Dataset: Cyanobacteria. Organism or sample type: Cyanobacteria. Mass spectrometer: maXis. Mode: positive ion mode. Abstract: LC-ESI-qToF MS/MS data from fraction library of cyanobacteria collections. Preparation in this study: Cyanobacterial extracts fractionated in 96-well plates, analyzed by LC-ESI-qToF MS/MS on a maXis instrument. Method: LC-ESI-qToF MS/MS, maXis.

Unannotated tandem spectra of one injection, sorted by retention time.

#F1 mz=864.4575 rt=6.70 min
strong (>30%): 864.4478
medium (5-30%): 531.3763 355.2753 385.2041 646.3554 135.0077 800.7134 532.3636 862.4588 226.9561 827.4649 599.3255 161.1283 246.1196 404.2818 617.2764 691.9223 708.8455 572.8697 720.8076 803.9437 860.4493

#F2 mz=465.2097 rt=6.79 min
strong (>30%): 465.2082 326.1064
medium (5-30%): 125.0298 247.1417 138.0387 204.0842 246.1306 278.1088 214.1561 190.0752 463.2942 218.1047 279.1080 462.0921 148.0411 165.0583 463.2051 225.0529 251.0906 164.0578 191.0788 212.1769

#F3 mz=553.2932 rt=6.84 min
strong (>30%): 553.2894 551.3560
medium (5-30%): 551.2388 435.2971 280.1660 270.1841 334.2138 473.3166 262.9244 537.0233 468.2007 508.5469 335.2271
weak (<5%): 109.0494 177.1121 421.2709 201.0720 341.2190 283.1866 326.8983 384.2811 522.3919

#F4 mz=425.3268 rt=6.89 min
strong (>30%): 425.3230
medium (5-30%): 323.2196 282.2149 407.3141 324.2210 169.0823 281.2061 311.2184 113.0221
weak (<5%): 239.1593 253.1736 197.1161 299.2084 408.3178 356.2838 355.2818 297.8260 345.0786 170.0947 250.1201 225.1096 98.0325

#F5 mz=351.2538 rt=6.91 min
strong (>30%): 151.0967 349.1776 333.2990 152.0999
medium (5-30%): 351.2499 334.3002 151.1839 133.0852 239.1384 71.9630 251.1631 275.2776 334.2495 282.9016 127.1474 134.0867 232.9101 305.2635 335.3026

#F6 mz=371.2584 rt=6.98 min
strong (>30%): 371.2561 369.2990
medium (5-30%): 229.0684 288.9354 333.2871 162.1025 229.8040 212.2434 369.1787 354.3609 368.2747
weak (<5%): 111.1453 177.1091 223.2024 313.8775 369.3801

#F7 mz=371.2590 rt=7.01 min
strong (>30%): 371.2558 369.2982
medium (5-30%): 369.2646 310.2282 153.1700 293.2037 338.9648 321.6829 314.1668 254.1748 291.1523 309.1914 133.0860 351.2916 369.3909 120.0781 369.1576 232.9920

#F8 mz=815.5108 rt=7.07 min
strong (>30%): 815.5117 452.2107 226.9504 709.3550 705.3990 583.3099 813.5128 743.4302 744.4252 430.0044 353.1224 430.1654 614.2798 471.2459 167.0741 769.9179 366.1472 493.8831 512.7474 732.3434 376.3476 809.7231

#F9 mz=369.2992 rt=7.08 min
strong (>30%): 369.2976
medium (5-30%): 259.9057 149.0210 239.0123 367.2445 221.8576 367.2788 367.3132 272.8954 321.1194 302.8966 309.9165 222.2016 367.1835 202.7715 327.2263 179.9707 301.1982 329.9819

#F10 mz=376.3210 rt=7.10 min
strong (>30%): 376.3183 195.1230
medium (5-30%): 133.0865
weak (<5%): 196.1251 311.2572 373.2557 202.1260 154.0780 201.1312 359.3165 151.1008 158.9658 225.1068 281.2471 195.0583 127.1497 301.1223 149.0211 177.1093 308.2860 114.1364 243.0293

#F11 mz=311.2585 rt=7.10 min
strong (>30%): 311.2575
medium (5-30%): 309.1278 309.2013 227.0609 171.1113 159.1189 265.0942 218.8737 271.2541 149.1256 266.1743

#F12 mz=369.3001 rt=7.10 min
strong (>30%): 369.2983
medium (5-30%): 312.2404 223.0986 201.1566 163.1128 123.9895 341.2262 349.1690 311.2531 291.1220 326.0746 265.2562 284.9206

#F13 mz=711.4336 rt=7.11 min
strong (>30%): 355.2796 356.2824
medium (5-30%): 357.2949 226.9500 217.1391 150.9785 447.2182 612.8745 292.9485 360.1696 289.1388 319.0400
weak (<5%): 663.2648 253.0594 436.8451 528.8116 534.8518 231.0399 312.2580 302.8586 352.8007 562.2686

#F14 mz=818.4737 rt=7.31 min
strong (>30%): 818.4666
medium (5-30%): 587.3505
weak (<5%): 747.4271 586.3422 694.3411 748.4292 695.3423 730.4197 816.4254 815.5109 609.2819 816.5126 729.4158 678.3391 452.2145 588.3520 281.7275 702.4300 221.0932 453.2174 453.2904 476.1833

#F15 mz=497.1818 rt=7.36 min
strong (>30%): 497.1773
medium (5-30%): 226.9516 138.0373 218.0985 166.0734 192.0825 495.5724 247.1389 232.1151 278.1042 158.9657 180.0855 219.1004 125.0293 490.2449 165.0653 200.1416 317.0522 417.2726 149.0953 211.9914 246.1423

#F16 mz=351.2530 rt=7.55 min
strong (>30%): 351.2501 349.1825
medium (5-30%): 335.2975 336.2872 161.1362 165.9799 231.1399 239.2003 196.9422 331.3212 326.0675 335.3272 160.1449 307.1584 309.2163 138.1433 273.2015 244.1600 311.8889 220.9368 211.1693 305.1664

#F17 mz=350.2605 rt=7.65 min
strong (>30%): 350.2574
medium (5-30%): 231.1427 313.2743 348.1883 142.1702 250.9082 194.1257 270.2949 295.1871 314.2888 223.0502 296.1999 130.9994 239.2374 215.9803 279.0489 308.2201 333.2137 313.2007 334.2879 272.1107 272.2946

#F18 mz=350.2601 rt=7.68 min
strong (>30%): 350.2581 231.1420
medium (5-30%): 239.2352 277.1436 199.0564 313.2720 267.0942 314.2802 240.1555 131.0019 295.1888 233.1322 332.2820 291.2682 331.2995 95.0863 281.9085 331.2706 207.0165 307.2596 313.2086

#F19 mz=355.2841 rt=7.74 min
strong (>30%): 355.2804
medium (5-30%): 353.2631 288.9250 340.3774 338.3412 287.1658 226.9680 185.0417 338.3755 253.8832 312.6908 313.2753 348.0245 353.6536 220.9308 342.2601 353.2271

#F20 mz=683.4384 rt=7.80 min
strong (>30%): 353.2664 683.4290
medium (5-30%): 354.2667 242.0219 362.9132 327.9280 640.3591 288.9207 385.2333 617.4850 671.3571 135.0079 355.2714 598.3378 280.9501 339.0311 351.2882 291.1895
weak (<5%): 355.1897 391.1073 396.2251 459.8018

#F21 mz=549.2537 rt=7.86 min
strong (>30%): 549.2497
medium (5-30%): 477.2252 481.2532 520.2053 353.2716 450.2415 531.3782 493.7596 546.2446 522.2653 476.2253 449.1737 450.2035 309.2165 483.9597 521.2354 247.1955 424.2050 478.2430 315.1842 460.2548 464.2472

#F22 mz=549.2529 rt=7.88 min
strong (>30%): 549.2485
medium (5-30%): 477.2275 521.2503 476.2202 522.2483 436.2198 547.3335 478.2343 437.2301
weak (<5%): 461.2025 503.2416 505.2447 531.7537 353.2979 528.9944 523.2651 267.1232 379.0665 438.1479 479.2531 520.2028 217.0899

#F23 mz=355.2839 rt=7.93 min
strong (>30%): 355.2822
medium (5-30%): 353.2656 334.1713 267.0129 271.9464 179.1148 305.1665 105.9801 293.2758 288.9157 352.8981
weak (<5%): 251.0373 226.9501 340.3005 286.1281 288.1516

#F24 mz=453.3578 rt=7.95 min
strong (>30%): 453.3531
medium (5-30%): 435.3441 113.0221 282.2209 310.2515 225.1474 239.1612 351.2539 439.3553 313.2964 385.0186 169.0789 251.2200 327.2365
weak (<5%): 281.2077 323.2272 197.1291 311.2189 283.1897 98.0326 283.2305 281.8884

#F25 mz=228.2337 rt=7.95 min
strong (>30%): 228.2326
medium (5-30%): 145.9285 186.9417 226.1531 197.1123 143.9507
weak (<5%): 177.9075 100.9337 138.1339 204.1314 123.1135

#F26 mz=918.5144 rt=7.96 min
strong (>30%): 123.0803 191.1091 578.7354 877.5473 856.3165 228.9512 867.4122 736.7339 425.8172 278.2213 577.2903 593.3242 808.7547 916.6565 918.5123 448.0394 787.8307 277.0573 393.3029 600.2527 611.8058 387.0212

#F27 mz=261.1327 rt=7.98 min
strong (>30%): 261.1312
medium (5-30%): 153.1061 125.1312 219.1180 116.9689 248.2383 216.1438 111.1160 259.0811 162.9755 122.0843 242.0682 259.1137 219.0974

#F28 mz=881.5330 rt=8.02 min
strong (>30%): 881.5215
medium (5-30%): 265.9638 226.9483 375.2510 362.9126 463.7657 343.0920 457.8144 696.4220 879.5396 292.1888 829.7048 756.6207 309.1107 809.5607 269.9571 235.1691 238.1113 447.2132 419.1768 438.1890 486.8831

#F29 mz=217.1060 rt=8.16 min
strong (>30%): 217.1043
medium (5-30%): 215.1285 175.9407 214.1152 147.9977 97.0272

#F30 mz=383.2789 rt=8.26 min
strong (>30%): 383.2766
weak (<5%): 381.2938 305.1279 272.1036 353.8967 215.0508 304.2559 264.9288 330.3254 311.1966 309.2686 238.1792 318.8977 366.3068 305.1662 311.2668 341.1892 242.0682 133.0953 308.1810

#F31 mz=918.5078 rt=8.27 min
strong (>30%): 918.4969 226.9505 288.8612
medium (5-30%): 658.7819 158.9735 777.9511 183.1189 304.9020 445.8721 608.2464 803.4427 805.3335 634.2542 435.9136 484.9271 868.6490 374.4577 726.3173 864.2609 301.2155 335.1320 805.1754

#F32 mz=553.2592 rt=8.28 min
strong (>30%): 553.2545
medium (5-30%): 551.3555 533.6505 129.9953 173.0797 378.2103 237.1450 271.1357 438.8311 338.1371 503.7191 200.9588 352.9311 203.1258 462.8364 457.5464 476.1964
weak (<5%): 214.0794

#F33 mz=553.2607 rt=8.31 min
strong (>30%): 553.2560
medium (5-30%): 551.3481 551.6574
weak (<5%): 312.1768 299.1945 285.1051 318.1516 345.8961 534.2668 521.9771 116.0708 405.1589 470.2089 479.8125 526.6438 551.6200 256.9588 512.9269 523.2420

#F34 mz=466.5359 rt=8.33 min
strong (>30%): 466.5326
medium (5-30%): 464.2654 463.2788 463.7805 214.1179 210.9871 360.1885 219.9527 400.1848 283.1724 140.9670 423.1599 423.3524 265.9633 279.1516 299.0468 325.2090 379.1674 403.3483 464.3000 463.1924 177.1146

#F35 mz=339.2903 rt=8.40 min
strong (>30%): 339.2892
medium (5-30%): 337.1139 93.0709 336.7751 290.8914 184.8821 322.8913

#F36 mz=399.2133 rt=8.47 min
strong (>30%): 399.2109
medium (5-30%): 292.9243 328.9377 397.2947 357.1460 397.4459 274.1428 281.2202 288.7833 369.0812 143.0802 192.0593 332.9494 397.1942 226.9528 339.2899 161.8847 317.2187 129.0214 287.1959 323.2591 283.2665

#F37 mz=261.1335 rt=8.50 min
strong (>30%): 261.1304
medium (5-30%): 259.1143 259.2289 110.9502 129.9908 228.8545 258.2684 259.2769 121.0987 259.1680

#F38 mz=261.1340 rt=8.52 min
strong (>30%): 259.2841 49.9145 219.0965 219.0000 173.0850 207.0935 105.0701 187.0612 259.1105 259.0755

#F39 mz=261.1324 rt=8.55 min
strong (>30%): 261.1324
medium (5-30%): 259.0819 259.1044 240.9426 171.9977 185.0390 259.2838

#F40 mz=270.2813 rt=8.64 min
strong (>30%): 270.2784
medium (5-30%): 208.9967 167.1046 244.8038
weak (<5%): 142.0701 159.0960 159.9281 129.0575 135.0008 181.1579 251.1944 123.1177

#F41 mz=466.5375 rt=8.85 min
strong (>30%): 466.5358
medium (5-30%): 463.2798 464.3047 114.0897 299.0298 464.2642 327.9319 129.9888 463.7847 260.9338 226.9741 279.0450 422.3010 184.0927 361.2888 425.2427 428.1987 316.8152 464.1885 338.1598 401.3445 463.1671

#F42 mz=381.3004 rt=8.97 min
strong (>30%): 381.2975
medium (5-30%): 379.2087 109.1039 202.1938 313.1752
weak (<5%): 287.7427 128.9537 129.0848 158.9657 379.2409 379.1672 245.1560 335.8539 359.2183 365.3402 98.9855 209.1495 243.9422 152.1496 221.1734 222.1423 106.9579

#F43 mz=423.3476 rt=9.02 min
strong (>30%): 423.3442
medium (5-30%): 421.2761 220.9339 321.1367 168.0346 420.3429 211.0647 388.7328 310.2594 186.2100 399.8735 288.9193
weak (<5%): 421.2290

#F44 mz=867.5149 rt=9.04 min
strong (>30%): 867.5119
medium (5-30%): 226.9459 280.2197 301.2049 481.2172 839.5029 327.9348 465.2544 243.9451 265.9597 288.9242 766.4354 391.0399 406.1787 595.3294 839.8489 327.1784 437.1899 439.9533 864.5294 323.0407 371.2407

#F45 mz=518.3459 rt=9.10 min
strong (>30%): 518.3439 165.0856 309.1347 250.0754 392.9227 431.9778 291.9332 449.2097 515.3537 315.0098 360.1609 221.0780 381.3006 443.7553 188.1021 379.3018 479.7417 514.8252 381.2190 276.0898 303.1521 373.2137

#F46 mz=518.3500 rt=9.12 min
strong (>30%): 243.9418 270.3126 336.1854 393.0258 375.1700 430.1685 226.9465 518.3555

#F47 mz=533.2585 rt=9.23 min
strong (>30%): 533.2537
medium (5-30%): 505.2610 530.5283 226.9575 531.3531 531.5282 530.4075 504.2248 461.2741
weak (<5%): 388.2983 490.2366 179.1041 518.3602 285.1391 135.0173 365.1729 389.1721 513.2974 475.2422 158.9633 455.9096 529.8283

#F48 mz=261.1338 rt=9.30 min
strong (>30%): 261.1309
medium (5-30%): 259.2859 259.1140 259.0804 128.0782 164.2101 207.1394 155.1767 194.1169 147.9200
weak (<5%): 187.0640 196.0880 259.1714 192.1752 102.9531

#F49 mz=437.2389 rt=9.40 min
strong (>30%): 437.2370
medium (5-30%): 301.2098 320.8589 289.1657 435.2655 184.8845 369.8005 224.0567 252.8661 281.8948 434.7674 434.2944 434.2164 435.2274

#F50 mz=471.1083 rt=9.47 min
strong (>30%): 471.1072
medium (5-30%): 172.1167 173.1195 268.0276 129.9858 116.0532 128.1416 99.0788 175.0627 469.2895 337.8563 200.9508 390.1992 117.0531 265.9605 141.1256 184.8876 174.1123 468.3431 469.5464 351.3335 469.4033

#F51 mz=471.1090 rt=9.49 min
strong (>30%): 471.1037
medium (5-30%): 172.1160 469.2922 265.9591 469.3828 226.9542 268.0222 151.0984 296.0363 204.9314 133.0932 434.2702 457.3686 277.1138 337.1394 402.9371 468.2993 215.9682 244.1104 336.9239 468.5307 469.5497

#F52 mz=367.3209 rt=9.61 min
strong (>30%): 367.3186
medium (5-30%): 365.1075
weak (<5%): 308.9082 195.1722 111.0761 365.2183 325.2376 133.1114 152.1079 308.2300 338.8698 301.2051 184.8873 346.9780

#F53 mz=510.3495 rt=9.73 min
strong (>30%): 508.5494 508.5761 510.3477
medium (5-30%): 507.3275 507.8044 508.3308 373.2109 445.7293 499.8542 298.1731 499.3511 442.3322 467.3522 507.2125 371.1631 508.8157 318.7875 507.5639 349.1725 166.0901 226.9469 339.8817

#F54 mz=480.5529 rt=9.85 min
strong (>30%): 480.5480
medium (5-30%): 256.3021 419.2385 441.3110 364.1882 158.9632 352.1914 361.3111 447.4537 261.1264 364.8760 477.2806 257.0610 347.8275 478.1184

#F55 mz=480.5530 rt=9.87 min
strong (>30%): 480.5492
medium (5-30%): 478.2760 155.1418 345.2446 345.8921 363.9066 478.5312 165.0884 280.9095 471.2750 256.2987 278.0813 278.8884 434.1197

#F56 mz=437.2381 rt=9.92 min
strong (>30%): 437.2380
medium (5-30%): 320.8748 357.1587 252.8813 215.9688 226.9534 371.1576 435.2874 321.8695 373.2387 435.2105 303.8922 359.8116 360.3290 184.8985

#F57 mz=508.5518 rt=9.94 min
strong (>30%): 508.5521
medium (5-30%): 505.3549 505.3955 285.2923 506.0774 284.3536 232.1277 284.2942 496.8029 179.1523 505.2896 184.8877 340.3596 216.9230 232.9350 451.8061 467.1940 499.3479 235.9030 318.7811 387.1310 469.3172

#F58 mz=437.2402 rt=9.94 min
strong (>30%): 437.2372
medium (5-30%): 240.0910 434.2808 435.2330 354.2083 435.2960 262.1281 128.9562 184.8859 415.9328 226.9593 409.2261 252.8857 235.1088 227.2053

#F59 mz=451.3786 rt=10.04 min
strong (>30%): 451.3757
medium (5-30%): 244.9599 413.2641 74.9515 275.1590 414.2671 372.1699 448.8528 331.2197 448.1777 196.9782 232.1364

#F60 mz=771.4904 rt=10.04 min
strong (>30%): 771.4861 226.9509
medium (5-30%): 430.9139 498.9052 566.8895 362.9217 158.9651 634.8682 195.0083 769.5464 571.8898 443.3544 295.1977 637.4062 261.1169 504.9265 565.1038 308.9643 320.8735 414.2818 631.8142 753.4666

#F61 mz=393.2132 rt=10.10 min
strong (>30%): 393.2102
medium (5-30%): 391.1982 226.9502 158.9624 287.0717 109.1029 112.9108 219.1714 149.0233 178.1121 377.2519
weak (<5%): 323.1882 390.2227 156.9947 243.9395 391.3086 260.9436 351.0836 190.9003 353.1377

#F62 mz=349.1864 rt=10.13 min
strong (>30%): 349.1823
medium (5-30%): 347.1425 152.1546 278.8093

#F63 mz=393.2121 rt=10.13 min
strong (>30%): 393.2087
medium (5-30%): 390.3443 325.2127 346.8485 342.9601 391.1862
